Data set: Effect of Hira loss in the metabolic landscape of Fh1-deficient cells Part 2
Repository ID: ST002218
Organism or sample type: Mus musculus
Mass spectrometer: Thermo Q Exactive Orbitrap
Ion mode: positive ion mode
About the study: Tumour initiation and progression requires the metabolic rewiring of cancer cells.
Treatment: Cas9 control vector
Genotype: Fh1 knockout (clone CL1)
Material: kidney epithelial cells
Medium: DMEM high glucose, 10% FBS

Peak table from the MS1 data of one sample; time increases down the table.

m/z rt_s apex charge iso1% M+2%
79.021 10 8.9e5 - - -
88.076 10 5.5e5 - - -
98.984 10 5.4e5 - - -
88.076 23 5.6e5 1 7 -
98.984 28 5.6e5 - - -
102.128 31 1.0e6 - - -
88.076 37 5.7e5 - - -
98.984 41 5.3e5 - - -
136.076 44 7.2e5 - - -
461.139 46 1.7e5 - - -
656.252 50 1.9e5 - - -
98.984 55 5.2e5 - - -
144.982 62 4.7e5 - - -
146.980 62 2.0e5 - - -
88.076 63 5.5e5 1 7 -
98.984 63 5.3e5 - - -
212.081 67 1.4e5 - - -
836.543 69 3.7e5 - - -
761.516 70 8.6e5 2 49 -
812.545 70 7.5e5 - - -
767.025 70 7.3e5 - - -
492.324 70 7.1e5 - - -
878.574 70 6.4e5 - - -
664.457 70 5.6e5 - - -
814.556 70 5.4e5 1 49 -
775.546 70 5.1e5 - - -
802.551 70 5.0e5 2 79 -
737.015 70 5.0e5 - - -
824.568 70 4.5e5 2 96 -
840.568 70 2.7e5 - - -
882.603 70 2.5e5 - - -
494.348 72 1.1e6 1 39 -
755.496 72 9.0e5 2 68 -
760.511 72 8.2e5 2 47 -
711.469 72 6.9e5 2 106 -
774.544 72 6.3e5 - - -
723.515 72 6.0e5 - - -
776.556 72 5.9e5 - - -
858.601 72 5.5e5 - - -
714.506 72 5.2e5 - - -
